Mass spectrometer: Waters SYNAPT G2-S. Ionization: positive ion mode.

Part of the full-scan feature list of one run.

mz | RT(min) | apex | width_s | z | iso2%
411.1814 | 22.15 | 5.5e2 | 29 | - | -
195.1228 | 22.15 | 5.2e2 | 69 | - | -
207.1851 | 22.15 | 4.7e2 | 130 | - | -
379.1928 | 22.15 | 3.2e2 | 29 | - | -
271.1511 | 22.21 | 6.9e2 | 213 | - | -
801.6249 | 22.21 | 6.6e2 | 69 | - | -
523.2998 | 22.21 | 6.4e2 | 101 | - | -
371.1004 | 22.21 | 5.8e2 | 122 | - | -
669.6165 | 22.21 | 5.6e2 | 184 | - | -
227.2005 | 22.21 | 5.4e2 | 49 | - | -
707.4890 | 22.21 | 3.9e2 | 45 | - | -
750.5561 | 22.27 | 6.6e2 | 66 | - | -
776.5686 | 22.27 | 4.5e2 | 25 | - | -
185.1642 | 22.27 | 3.7e2 | 37 | - | -
839.6288 | 22.35 | 6.7e2 | 49 | - | -
702.4123 | 22.35 | 6.4e2 | 95 | - | -
810.7496 | 22.35 | 5.3e2 | 159 | - | -
363.3081 | 22.35 | 5.2e2 | 42 | - | -
427.3880 | 22.35 | 5.1e2 | 44 | - | -
101.0081 | 22.35 | 5.0e2 | 45 | - | -
393.2079 | 22.35 | 4.2e2 | 24 | - | -
441.3192 | 22.35 | 3.8e2 | 15 | - | -
519.1360 | 22.41 | 6.9e2 | 135 | - | -
356.6826 | 22.41 | 5.5e2 | 54 | - | -
332.2116 | 22.41 | 4.8e2 | 54 | - | -
794.7185 | 22.41 | 4.7e2 | 17 | - | -
694.4503 | 22.41 | 3.9e2 | 34 | - | -
689.1985 | 22.49 | 8.1e2 | 160 | - | -
320.2937 | 22.49 | 7.6e2 | 344 | - | -
119.0875 | 22.49 | 5.8e2 | 53 | - | -
811.5909 | 22.49 | 4.8e2 | 69 | - | -
388.2515 | 22.49 | 4.6e2 | 115 | - | -
803.6338 | 22.55 | 8.6e2 | 37 | - | -
817.6743 | 22.55 | 6.4e2 | 83 | - | -
814.6109 | 22.55 | 5.8e2 | 81 | - | -
732.5365 | 22.55 | 5.5e2 | 111 | - | -
238.1802 | 22.55 | 5.4e2 | 86 | - | -
523.2949 | 22.55 | 4.7e2 | 66 | - | -
370.3866 | 22.55 | 4.6e2 | 25 | - | -
430.2403 | 22.55 | 4.5e2 | 53 | - | -
452.6035 | 22.55 | 4.0e2 | 34 | - | -
703.4941 | 22.55 | 3.7e2 | 29 | - | -
256.2622 | 22.55 | 3.7e2 | 74 | - | -
325.1879 | 22.55 | 3.6e2 | 44 | - | -
512.4133 | 22.63 | 6.3e2 | 44 | - | -
435.2482 | 22.63 | 5.8e2 | 49 | - | -
705.4987 | 22.63 | 5.6e2 | 46 | - | -
225.1957 | 22.63 | 5.5e2 | 66 | - | -
749.5135 | 22.63 | 5.4e2 | 61 | - | -
283.2635 | 22.69 | 9.4e2 | 34 | - | -
611.3527 | 22.69 | 5.6e2 | 44 | - | -
746.5539 | 22.69 | 5.5e2 | 69 | - | -
371.0625 | 22.69 | 5.3e2 | 86 | - | -
272.1957 | 22.69 | 5.3e2 | 46 | - | -
162.0916 | 22.69 | 4.5e2 | 29 | - | -
335.3397 | 22.69 | 4.5e2 | 49 | - | -
750.5195 | 22.69 | 4.4e2 | 20 | - | -
252.2062 | 22.69 | 3.4e2 | 41 | - | -
790.5866 | 22.75 | 6.9e2 | 41 | - | -
533.3462 | 22.75 | 5.6e2 | 25 | - | -
696.4328 | 22.75 | 5.2e2 | 53 | - | -
761.5715 | 22.75 | 4.6e2 | 17 | - | -
331.1510 | 22.75 | 4.2e2 | 37 | - | -
315.1783 | 22.75 | 4.2e2 | 66 | - | -
365.1330 | 22.75 | 4.0e2 | 37 | - | -
103.0752 | 22.75 | 3.7e2 | 46 | - | -
144.9272 | 22.75 | 3.7e2 | 49 | - | -
673.3346 | 22.83 | 9.0e2 | 160 | - | -
517.3454 | 22.83 | 8.3e2 | 180 | - | -
831.6890 | 22.83 | 7.0e2 | 49 | - | -
679.4384 | 22.83 | 6.7e2 | 61 | - | -
761.6026 | 22.83 | 4.9e2 | 37 | - | -
575.4991 | 22.83 | 4.7e2 | 61 | - | -
459.2713 | 22.83 | 4.5e2 | 103 | - | -
782.1423 | 22.89 | 1.3e3 | 49 | - | -
717.5072 | 22.89 | 6.8e2 | 25 | - | -
649.4264 | 22.89 | 6.5e2 | 122 | - | -
241.2378 | 22.89 | 6.1e2 | 49 | - | -
292.1893 | 22.89 | 5.7e2 | 54 | - | -
365.2762 | 22.89 | 5.7e2 | 46 | - | -
353.2198 | 22.89 | 5.6e2 | 29 | - | -
369.4294 | 22.89 | 4.8e2 | 34 | - | -
327.0765 | 22.89 | 4.7e2 | 24 | - | -
523.4690 | 22.89 | 4.6e2 | 54 | - | -
264.1956 | 22.89 | 4.3e2 | 41 | - | -
813.6231 | 22.97 | 7.9e2 | 73 | - | -
701.4153 | 22.97 | 7.7e2 | 17 | - | -
832.6714 | 22.97 | 7.2e2 | 41 | - | -
523.3039 | 22.97 | 6.6e2 | 34 | - | -
733.5372 | 22.97 | 5.4e2 | 74 | - | -
393.2069 | 22.97 | 5.3e2 | 29 | - | -
608.3914 | 22.97 | 4.6e2 | 25 | - | -
814.6400 | 22.97 | 4.5e2 | 66 | - | -
173.0790 | 22.97 | 3.9e2 | 32 | - | -
577.5151 | 22.97 | 3.7e2 | 54 | - | -
710.1997 | 23.03 | 8.5e2 | 95 | - | -
556.4379 | 23.03 | 5.2e2 | 46 | - | -
311.2004 | 23.03 | 4.9e2 | 53 | - | -
503.2975 | 23.03 | 4.3e2 | 44 | - | -
311.2678 | 23.03 | 4.2e2 | 111 | - | -
